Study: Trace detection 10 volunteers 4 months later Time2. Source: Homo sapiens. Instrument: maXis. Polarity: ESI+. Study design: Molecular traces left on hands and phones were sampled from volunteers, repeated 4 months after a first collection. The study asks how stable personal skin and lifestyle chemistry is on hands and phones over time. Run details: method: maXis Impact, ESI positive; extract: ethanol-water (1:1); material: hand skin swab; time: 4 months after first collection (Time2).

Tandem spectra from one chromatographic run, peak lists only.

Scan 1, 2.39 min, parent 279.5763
98.973=0.223 124.072=0.202 149.099=0.202 163.078=0.277 183.074=0.208 185.084=0.298 224.049=0.235 232.059=0.235 259.064=0.345 268.070=1.000 269.064=0.354 270.068=0.211 272.104=0.208 277.076=0.345

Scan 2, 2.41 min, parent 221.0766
89.059=0.275 90.978=0.294 100.091=0.365 111.016=0.308 138.064=0.355 151.072=0.280 180.960=0.280 182.115=0.299 187.047=0.270 198.060=0.299 201.082=0.332 209.097=0.327 213.075=0.280 221.077=1.000

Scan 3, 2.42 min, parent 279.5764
131.083=0.555 159.112=0.625 183.078=0.898 185.082=0.641 191.075=0.516 195.053=1.000 203.105=0.523 222.090=0.570 229.043=0.594 243.083=0.516 251.116=0.562 253.098=0.508 268.064=0.906 275.027=0.531

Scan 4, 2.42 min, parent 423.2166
135.117=0.097 181.048=0.101 184.114=0.111 197.128=0.099 209.076=0.106 219.134=0.108 223.105=0.123 228.065=0.103 229.070=0.103 266.071=0.118 287.142=0.116 291.091=0.166 313.207=0.104 423.221=1.000

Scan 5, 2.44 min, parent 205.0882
85.030=0.114 112.044=0.119 112.992=0.112 135.050=0.112 144.037=0.120 159.094=0.109 161.063=0.105 169.079=0.130 170.084=0.112 183.076=0.194 186.052=0.122 187.098=0.249 189.043=0.181 205.089=1.000

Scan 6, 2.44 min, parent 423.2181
123.044=0.208 149.058=0.169 179.149=0.164 193.064=0.159 195.074=0.161 209.083=0.154 210.088=0.174 210.133=0.238 211.078=0.159 251.123=0.243 291.090=0.198 381.213=0.159 403.204=0.159 423.221=1.000

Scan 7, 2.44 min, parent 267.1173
95.085=0.711 103.075=0.934 110.070=0.763 180.106=0.711 181.050=0.724 204.102=0.895 210.079=0.829 218.996=0.895 229.202=1.000 249.085=0.803 251.126=0.895 251.183=0.763 257.122=0.737 259.069=0.737

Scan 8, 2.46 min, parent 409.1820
176.072=0.103 184.078=0.115 209.081=0.110 223.097=0.156 251.126=0.150 255.138=0.122 263.057=0.113 277.223=0.108 278.157=0.107 294.059=0.125 304.109=0.112 348.074=0.113 407.186=0.296 409.184=1.000

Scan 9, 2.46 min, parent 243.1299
84.043=0.287 85.050=0.192 93.066=0.182 132.100=0.576 143.100=0.171 176.040=0.184 181.051=0.182 189.135=0.179 197.126=0.450 207.136=0.247 213.084=0.176 222.078=0.171 225.151=0.353 243.133=1.000

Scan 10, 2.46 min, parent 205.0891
83.087=0.074 118.038=0.077 139.052=0.078 141.087=0.101 161.039=0.096 161.058=0.076 170.092=0.078 173.056=0.077 174.047=0.081 174.071=0.171 183.077=0.204 187.044=0.115 193.080=0.084 205.090=1.000

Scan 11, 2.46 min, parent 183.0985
82.025=0.332 97.969=0.805 123.081=0.363 125.063=0.326 125.094=0.337 130.023=0.368 141.956=0.490 150.043=0.368 152.057=0.337 152.081=0.389 156.987=0.358 159.972=0.547 168.057=0.563 183.096=1.000

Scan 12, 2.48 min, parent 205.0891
102.098=0.034 134.014=0.039 139.055=0.037 143.102=0.038 152.064=0.037 159.033=0.034 161.064=0.066 165.104=0.033 169.081=0.032 173.048=0.038 174.060=0.036 183.076=0.130 189.041=0.062 205.090=1.000

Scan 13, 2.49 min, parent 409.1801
109.025=0.056 163.080=0.060 169.089=0.056 179.109=0.061 189.050=0.059 227.098=0.060 248.251=0.068 255.106=0.058 275.109=0.057 278.168=0.058 327.015=0.071 381.244=0.059 407.188=0.478 409.184=1.000

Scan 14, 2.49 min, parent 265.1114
129.061=0.279 175.112=0.256 188.110=0.347 189.130=0.283 195.022=0.274 195.138=0.279 209.068=0.279 213.127=0.256 219.102=0.256 223.097=0.297 224.097=0.256 244.067=0.388 249.149=0.260 265.110=1.000

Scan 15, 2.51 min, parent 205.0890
94.033=0.030 146.050=0.032 148.053=0.029 159.097=0.042 161.062=0.174 163.035=0.041 163.062=0.029 172.055=0.034 182.070=0.032 183.051=0.028 183.078=0.160 184.076=0.029 187.096=0.031 205.090=1.000

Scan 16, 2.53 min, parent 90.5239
79.015=0.316 82.942=0.121 88.021=1.000 89.001=0.184

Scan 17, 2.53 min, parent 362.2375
173.145=0.063 245.110=0.060 249.083=0.064 262.150=0.062 288.097=0.064 313.117=0.061 325.178=0.090 329.055=0.063 337.119=0.068 341.220=0.058 343.252=0.071 344.130=0.059 345.196=0.059 362.238=1.000

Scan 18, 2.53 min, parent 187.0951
79.057=0.250 95.084=0.642 105.070=0.336 123.045=0.239 123.079=1.000 141.090=0.433 145.952=0.239 151.074=0.325 167.058=0.246 169.085=0.937 169.128=0.243 175.078=0.332 184.084=0.246 187.097=0.261

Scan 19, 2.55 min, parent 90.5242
79.013=1.000 80.019=0.534 82.018=0.592 87.001=0.427 88.021=0.854

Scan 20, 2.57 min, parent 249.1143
131.069=0.083 169.125=0.104 185.076=0.087 189.043=0.127 190.070=0.083 195.135=0.088 202.116=0.085 205.092=0.092 216.136=0.106 217.076=0.092 227.102=0.173 231.123=0.142 233.073=0.085 249.116=1.000

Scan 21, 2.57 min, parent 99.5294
88.023=1.000 89.003=0.908 89.025=0.877 97.024=0.816

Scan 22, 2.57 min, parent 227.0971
99.050=0.362 163.978=0.426 167.071=0.676 173.128=0.489 176.083=0.351 177.055=0.824 183.072=0.590 186.052=0.420 204.079=0.463 205.088=1.000 209.083=0.601 209.113=0.383 210.082=0.569 217.077=0.367

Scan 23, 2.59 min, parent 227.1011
81.083=0.038 107.082=0.038 152.054=0.036 161.065=0.035 167.071=0.097 183.076=0.064 184.984=0.036 189.043=0.047 205.091=0.141 208.075=0.051 209.083=0.045 209.154=0.049 215.079=0.037 227.105=1.000

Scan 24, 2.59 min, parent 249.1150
171.038=0.104 174.071=0.125 175.115=0.101 177.108=0.111 185.079=0.158 187.044=0.091 189.048=0.188 193.060=0.126 201.003=0.139 203.037=0.092 221.045=0.101 227.097=0.161 231.124=0.267 249.116=1.000

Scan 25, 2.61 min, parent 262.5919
86.098=0.224 89.062=0.267 151.077=0.242 159.066=0.267 163.109=0.245 165.067=0.227 197.095=0.278 203.067=0.318 217.106=0.253 241.095=0.245 245.133=0.235 251.085=1.000 254.118=0.249 255.138=0.278

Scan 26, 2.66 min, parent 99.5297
79.018=1.000 82.011=0.500 87.001=0.425 88.024=0.558 97.009=0.567 97.028=0.475

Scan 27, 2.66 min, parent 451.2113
86.102=0.137 133.062=0.121 133.096=0.137 149.068=0.128 249.107=0.198 257.130=0.122 258.085=0.119 267.162=0.148 281.133=0.121 305.089=0.153 393.213=0.245 395.156=0.126 448.840=0.133 451.216=1.000

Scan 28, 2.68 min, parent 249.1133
87.046=0.049 111.083=0.057 157.062=0.070 157.086=0.091 175.097=0.116 187.080=0.069 189.042=0.063 199.069=0.063 205.089=0.068 213.109=0.115 216.081=0.052 227.105=0.150 231.123=0.127 249.116=1.000

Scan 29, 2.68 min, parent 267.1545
98.985=0.121 157.064=0.176 159.079=0.173 172.047=0.103 187.070=0.163 204.078=0.148 231.107=0.112 231.131=0.108 236.081=0.111 249.111=1.000 249.141=0.215 250.113=0.253 251.119=0.179 267.156=0.962

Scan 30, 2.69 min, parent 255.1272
85.102=0.252 99.044=0.268 120.081=0.272 179.037=0.287 181.056=0.268 195.099=1.000 196.103=0.287 214.041=0.248 233.036=0.276 238.085=0.283 240.128=0.256 241.092=0.268 247.778=0.256 255.123=0.445

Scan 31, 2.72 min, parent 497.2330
137.057=0.144 187.077=0.097 251.120=0.137 253.132=0.212 265.138=0.158 267.155=0.294 271.099=0.287 301.111=0.100 319.081=0.148 437.229=0.121 494.211=0.101 494.262=0.139 495.241=0.897 497.240=1.000

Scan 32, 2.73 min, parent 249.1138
111.080=0.134 121.101=0.142 129.070=0.096 157.085=0.213 162.039=0.092 167.107=0.134 189.045=0.112 202.102=0.095 205.090=0.155 213.112=0.278 227.101=0.110 231.121=0.278 232.120=0.147 249.113=1.000

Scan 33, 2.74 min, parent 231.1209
115.036=0.231 139.074=0.176 140.076=0.182 150.100=0.225 153.047=0.383 153.067=0.202 157.086=0.513 167.159=0.193 181.080=0.205 196.090=0.216 213.039=0.317 213.114=0.239 217.150=0.210 231.123=1.000

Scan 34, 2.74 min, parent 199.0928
109.100=0.149 110.027=0.149 145.049=0.182 153.043=0.153 158.000=0.252 158.029=0.156 158.961=0.125 163.077=0.127 170.118=0.161 176.006=0.130 181.091=0.130 181.134=0.122 187.077=0.153 199.095=1.000

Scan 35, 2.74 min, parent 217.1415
95.093=0.268 108.036=0.230 138.071=0.261 144.025=0.261 155.066=0.247 174.065=0.320 176.059=0.241 181.075=0.230 187.059=0.237 192.012=0.234 201.088=0.354 205.081=0.265 208.087=0.285 217.143=1.000

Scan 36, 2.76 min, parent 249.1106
85.028=0.108 131.085=0.103 152.062=0.140 159.078=0.161 161.093=0.128 174.071=0.118 175.070=0.142 187.073=0.169 188.078=0.124 189.085=0.163 199.084=0.105 213.114=0.138 227.101=0.164 249.114=1.000

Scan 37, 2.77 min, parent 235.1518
125.096=0.748 143.106=0.949 174.047=0.237 189.088=0.274 194.066=0.255 195.098=0.507 199.055=0.270 204.088=0.237 214.114=0.339 217.069=0.328 217.109=0.241 217.140=0.777 219.100=1.000 223.085=0.263

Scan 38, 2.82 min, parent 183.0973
83.087=0.075 123.044=0.156 141.959=0.126 143.994=0.074 151.074=0.092 155.068=0.106 155.904=0.074 156.057=0.081 160.074=0.084 162.059=0.074 168.050=0.075 169.084=0.077 173.090=0.083 183.099=1.000

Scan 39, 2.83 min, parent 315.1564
120.080=0.174 151.043=0.157 161.088=0.161 211.072=0.591 225.088=0.274 233.071=0.157 237.089=0.274 253.123=0.196 279.136=1.000 280.144=0.154 288.073=0.145 297.145=0.422 298.146=0.157 315.155=0.375

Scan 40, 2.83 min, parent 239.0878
99.042=0.119 137.098=0.065 143.014=0.075 149.092=0.076 151.069=0.074 181.058=0.067 181.088=0.071 218.143=0.097 218.255=0.074 222.123=0.066 229.163=0.080 230.089=0.070 233.121=0.068 239.089=1.000

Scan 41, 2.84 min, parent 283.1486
177.111=0.564 197.100=0.580 202.130=0.597 207.099=1.000 215.058=0.532 216.095=0.621 221.148=0.540 225.111=0.605 236.029=0.629 259.050=0.532 265.145=0.790 271.047=0.580 281.131=0.911 283.150=0.814

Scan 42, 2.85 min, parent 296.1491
89.057=0.045 120.075=0.049 124.077=0.048 127.072=0.034 133.083=0.039 135.085=0.030 243.157=0.030 255.119=0.033 257.242=0.042 263.134=0.031 277.118=0.036 284.188=0.030 294.195=0.030 296.151=1.000

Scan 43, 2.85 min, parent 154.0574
99.044=0.169 113.041=0.144 127.034=0.134 128.108=0.142 131.060=0.129 131.976=0.129 132.042=0.139 136.049=0.129 137.094=0.162 140.059=0.132 147.029=0.129 148.080=0.179 152.062=0.182 154.058=1.000

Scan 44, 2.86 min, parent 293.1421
109.098=0.049 155.104=0.083 189.045=0.051 193.158=0.040 203.111=0.041 205.090=0.066 233.067=0.064 249.122=0.066 251.077=0.058 271.129=0.173 272.123=0.056 275.149=0.077 277.092=0.062 293.143=1.000

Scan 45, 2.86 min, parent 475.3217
93.032=0.081 147.096=0.081 185.055=0.084 213.137=0.091 249.110=0.102 269.092=0.086 293.143=0.080 320.134=0.078 344.135=0.090 347.707=0.086 365.170=0.078 423.106=0.090 459.282=0.092 475.325=1.000

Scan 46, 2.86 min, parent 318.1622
110.058=0.074 176.048=0.067 178.093=0.066 188.065=0.067 206.083=0.067 215.087=0.070 283.132=0.072 296.076=0.066 299.105=0.065 299.160=0.088 301.177=0.066 307.136=0.068 312.848=0.070 318.165=1.000

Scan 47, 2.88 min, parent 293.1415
95.086=0.045 109.101=0.069 155.105=0.065 156.103=0.056 166.047=0.050 173.117=0.056 189.041=0.053 231.050=0.051 233.070=0.052 271.127=0.045 275.155=0.132 277.098=0.086 280.150=0.047 293.144=1.000

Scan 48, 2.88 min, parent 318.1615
99.060=0.053 121.065=0.048 149.092=0.049 176.022=0.047 198.082=0.048 199.118=0.048 203.066=0.057 216.046=0.054 271.058=0.050 277.034=0.058 277.071=0.056 307.676=0.050 316.116=0.048 318.166=1.000

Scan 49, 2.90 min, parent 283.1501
123.042=0.472 124.049=0.314 143.036=0.199 163.154=0.226 171.070=0.191 181.044=0.478 193.000=0.188 198.085=0.191 207.100=0.246 225.115=0.238 232.065=0.249 265.141=0.399 267.167=0.484 283.152=1.000

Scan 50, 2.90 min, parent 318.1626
89.060=0.067 90.063=0.037 167.071=0.042 174.032=0.035 177.107=0.040 181.051=0.034 211.081=0.054 224.067=0.040 239.100=0.035 266.061=0.037 283.176=0.034 304.203=0.036 312.198=0.036 318.164=1.000

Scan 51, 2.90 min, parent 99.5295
88.022=0.831 97.028=1.000

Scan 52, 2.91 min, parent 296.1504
89.059=0.541 93.068=0.265 133.086=0.636 151.104=0.276 155.097=0.794 178.051=0.279 181.047=0.298 181.063=0.570 209.117=0.349 221.138=0.427 238.094=0.463 277.051=0.272 279.140=0.393 296.152=1.000

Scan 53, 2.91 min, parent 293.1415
109.069=0.176 117.997=0.181 151.039=0.219 181.045=0.219 189.050=0.163 193.070=0.166 194.028=0.161 198.051=0.176 215.155=0.196 233.130=0.166 254.042=0.168 265.153=0.184 273.126=0.173 293.141=1.000

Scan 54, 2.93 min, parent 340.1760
145.052=0.074 150.141=0.070 171.077=0.064 181.048=0.168 213.901=0.086 237.079=0.070 251.117=0.067 261.989=0.082 263.163=0.065 266.159=0.072 298.032=0.075 327.156=0.068 338.661=0.083 340.177=1.000

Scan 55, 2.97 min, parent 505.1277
182.057=0.057 191.140=0.081 209.152=0.166 261.110=0.082 265.110=0.063 267.154=0.242 307.157=0.057 334.147=0.063 337.170=0.063 355.153=0.056 360.684=0.088 447.186=0.059 502.274=0.070 505.130=1.000

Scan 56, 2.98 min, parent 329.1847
89.061=0.715 133.084=0.699 139.079=0.224 144.076=0.503 166.091=1.000 188.101=0.660 209.099=0.230 210.119=0.245 229.078=0.282 232.120=0.429 268.041=0.245 283.125=0.294 293.082=0.273 301.129=0.282

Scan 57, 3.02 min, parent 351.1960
89.059=0.561 133.086=1.000 144.077=0.674 151.074=0.337 154.068=0.342 166.086=0.821 173.137=0.388 188.098=0.617 199.120=0.362 203.085=0.566 210.116=0.648 289.186=0.342 299.215=0.342 313.212=0.531

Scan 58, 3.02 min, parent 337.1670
84.042=0.162 155.051=0.162 166.086=0.166 177.112=0.169 190.083=0.155 233.067=0.254 240.109=0.159 266.158=0.155 284.047=0.166 306.081=0.289 315.153=0.256 318.090=0.157 335.180=0.226 337.169=1.000

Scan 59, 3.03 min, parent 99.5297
79.018=0.971 87.003=0.319 88.003=0.957 88.024=1.000 97.011=0.739

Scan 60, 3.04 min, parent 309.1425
125.090=0.039 126.000=0.028 139.050=0.081 140.050=0.057 155.043=0.027 181.056=0.028 201.068=0.027 252.073=0.029 274.054=0.032 291.135=0.103 292.129=0.028 298.330=0.028 307.150=0.060 309.145=1.000

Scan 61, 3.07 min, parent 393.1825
113.020=0.169 189.043=0.167 207.056=0.316 227.058=0.189 282.120=0.184 299.057=0.164 320.014=0.184 325.832=0.171 359.185=0.211 370.175=0.489 370.670=0.284 372.175=0.169 391.195=0.269 393.185=1.000

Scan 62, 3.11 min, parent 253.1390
98.981=0.067 130.044=0.053 135.032=0.074 170.061=0.067 189.086=0.055 207.095=0.104 209.050=0.063 219.147=0.061 223.121=0.064 229.078=0.055 230.020=0.056 235.123=0.101 250.099=0.057 253.142=1.000

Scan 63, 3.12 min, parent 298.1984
76.040=0.529 95.083=0.460 105.069=0.356 147.116=0.370 172.094=0.222 187.149=0.342 205.158=0.307 240.158=1.000 241.164=0.263 254.178=0.227 280.191=0.551 281.145=0.241 287.071=0.288 298.201=0.646

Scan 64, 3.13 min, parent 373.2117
89.059=0.197 109.098=0.333 133.084=0.314 133.097=0.314 135.112=0.249 144.075=0.203 166.090=0.463 175.147=0.224 177.094=0.480 193.156=0.335 211.170=1.000 212.169=0.224 221.118=0.210 373.213=0.255

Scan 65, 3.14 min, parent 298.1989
97.095=0.336 119.087=0.591 165.128=0.332 179.141=0.466 187.149=0.414 205.154=0.432 223.170=0.336 239.139=0.356 240.160=1.000 269.115=0.365 280.137=0.375 280.188=0.774 296.255=0.351 298.198=0.432

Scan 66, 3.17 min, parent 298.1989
107.086=0.674 121.104=0.808 135.121=0.489 174.032=0.475 187.147=0.482 203.077=0.752 221.110=0.837 254.181=0.724 267.104=0.489 277.100=0.681 280.191=1.000 281.184=0.752 289.135=0.504 296.170=0.511

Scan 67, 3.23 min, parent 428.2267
89.056=0.035 133.084=0.126 144.071=0.031 168.104=0.031 177.109=0.045 188.097=0.050 201.093=0.032 222.046=0.031 235.125=0.031 241.138=0.033 243.163=0.036 260.092=0.032 402.078=0.032 428.231=1.000

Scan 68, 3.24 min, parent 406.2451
89.059=0.758 133.086=1.000 146.094=0.524 155.097=0.496 157.107=0.274 177.111=0.687 201.110=0.270 222.144=0.325 265.166=0.671 276.087=0.270 312.156=0.298 391.209=0.313 399.731=0.313 404.201=0.290

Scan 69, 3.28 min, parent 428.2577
80.053=0.232 89.057=0.794 133.085=1.000 146.086=0.223 155.099=0.232 177.110=0.595 199.124=0.405 208.136=0.265 221.139=0.467 227.125=0.271 265.161=0.301 325.175=0.205 334.679=0.229 406.207=0.262

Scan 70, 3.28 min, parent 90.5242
79.016=0.986 83.170=0.219 88.005=0.685 88.025=1.000

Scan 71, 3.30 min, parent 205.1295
114.061=0.055 133.071=0.063 137.987=0.053 145.066=0.052 157.062=0.054 163.011=0.052 174.068=0.054 177.061=0.051 178.118=0.101 181.096=0.055 182.080=0.056 191.106=0.057 196.093=0.051 205.130=1.000

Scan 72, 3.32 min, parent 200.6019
98.973=0.731 111.077=0.808 141.940=0.782 149.092=0.756 150.009=0.782 159.049=0.769 170.053=0.756 183.094=1.000 188.064=0.820 188.099=0.859 189.072=0.744 190.056=0.795 191.067=0.769 192.099=0.897

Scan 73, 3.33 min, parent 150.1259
95.051=0.026 105.037=0.032 106.038=0.035 107.086=0.038 110.025=0.031 117.032=0.024 121.023=0.025 128.027=0.040 131.028=0.037 132.000=0.033 133.096=0.024 135.104=0.098 148.073=0.036 150.127=1.000

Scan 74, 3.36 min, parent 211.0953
105.033=0.311 106.035=0.043 143.995=0.020 149.059=1.000 150.062=0.185 151.060=0.023 211.097=0.054

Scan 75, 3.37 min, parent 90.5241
76.512=0.164 79.015=1.000 79.558=0.082 81.519=0.345 88.022=0.955

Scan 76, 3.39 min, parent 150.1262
105.031=0.041 106.041=0.023 121.087=0.019 131.124=0.015 132.010=0.024 133.055=0.026 133.096=0.024 133.137=0.017 134.099=0.027 135.104=0.035 139.053=0.025 142.004=0.011 147.053=0.019 150.127=1.000

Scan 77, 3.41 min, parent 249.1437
97.102=0.061 136.123=0.058 138.074=0.060 159.059=0.079 165.063=0.057 166.084=0.065 171.108=0.059 173.067=0.062 187.085=0.077 217.129=0.058 229.088=0.062 231.128=0.075 244.148=0.058 249.145=1.000

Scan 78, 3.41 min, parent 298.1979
105.071=0.235 142.981=0.231 161.138=0.231 174.005=0.242 180.042=0.281 205.171=0.242 217.074=0.352 223.168=0.263 238.143=0.295 241.195=0.242 257.252=0.249 258.052=0.256 282.202=0.278 298.199=1.000

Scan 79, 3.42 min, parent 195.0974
83.014=0.132 110.031=0.155 133.089=0.182 135.050=0.142 143.980=0.167 146.050=0.130 150.051=0.162 151.111=0.132 152.951=0.145 172.057=0.132 177.123=0.175 181.096=0.135 183.030=0.135 195.098=1.000

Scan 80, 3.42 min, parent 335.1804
162.001=0.087 174.991=0.102 195.099=0.091 210.108=0.090 221.075=0.091 226.112=0.093 237.115=0.116 255.122=0.109 261.109=0.102 264.113=0.100 277.107=0.136 329.767=0.124 333.161=0.114 335.180=1.000

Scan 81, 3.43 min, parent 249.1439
107.047=0.070 143.107=0.084 150.053=0.071 177.053=0.108 204.056=0.088 209.048=0.079 218.066=0.082 228.089=0.076 228.203=0.074 229.100=0.077 231.068=0.086 238.039=0.074 245.066=0.082 249.146=1.000

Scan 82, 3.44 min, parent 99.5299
79.016=0.985 97.009=1.000

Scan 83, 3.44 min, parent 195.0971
82.070=0.142 109.068=0.175 130.967=0.142 135.085=0.183 138.066=0.204 141.045=0.207 150.065=0.201 151.111=0.175 152.106=0.207 159.116=0.189 164.065=0.172 177.090=0.175 183.065=0.210 195.097=1.000

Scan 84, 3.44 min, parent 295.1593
105.075=0.145 135.074=0.143 167.138=0.138 185.152=0.158 198.075=0.181 259.163=0.164 268.127=0.158 277.151=1.000 278.161=0.235 279.127=0.190 285.108=0.153 286.158=0.140 293.176=0.203 295.161=0.974

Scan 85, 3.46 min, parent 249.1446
95.085=0.211 131.083=0.186 165.024=0.232 191.102=0.389 195.043=0.214 197.091=0.203 204.056=0.256 209.073=0.225 209.108=0.235 218.072=0.221 231.174=0.221 236.123=0.239 245.160=0.193 249.145=1.000

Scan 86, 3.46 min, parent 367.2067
121.069=0.112 127.040=0.115 143.088=0.124 187.017=0.136 228.037=0.132 234.127=0.115 245.128=0.110 251.121=0.211 253.097=0.110 341.139=0.117 345.098=0.117 365.156=0.301 365.193=0.345 367.211=1.000

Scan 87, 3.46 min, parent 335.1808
137.060=0.125 149.094=0.112 165.078=0.123 167.070=0.289 168.072=0.229 172.031=0.121 241.054=0.110 277.133=0.113 293.043=0.108 293.107=0.108 314.084=0.112 314.123=0.123 333.155=0.108 335.182=1.000

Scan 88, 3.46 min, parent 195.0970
97.105=0.216 107.049=0.237 109.958=0.159 135.115=0.180 137.095=0.253 141.043=0.208 158.068=0.212 165.076=0.204 172.969=0.265 173.064=0.278 174.086=0.224 177.127=0.167 188.072=0.237 195.096=1.000

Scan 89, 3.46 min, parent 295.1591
111.081=0.176 121.037=0.279 167.136=0.200 177.024=0.169 179.069=0.188 233.075=0.161 244.089=0.164 253.111=0.218 261.178=0.235 277.153=0.531 283.933=0.164 285.078=0.169 293.182=0.181 295.156=1.000

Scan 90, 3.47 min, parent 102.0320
79.016=1.000 82.023=0.137 88.023=0.779 90.917=0.048 91.026=0.196 95.029=0.134 97.028=0.639 97.101=0.045 100.028=0.381

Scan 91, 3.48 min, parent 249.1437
131.996=0.128 145.054=0.128 175.114=0.139 186.008=0.135 190.088=0.132 191.072=0.154 194.094=0.165 207.091=0.143 213.171=0.139 215.116=0.147 218.107=0.141 225.045=0.122 227.090=0.199 249.145=1.000
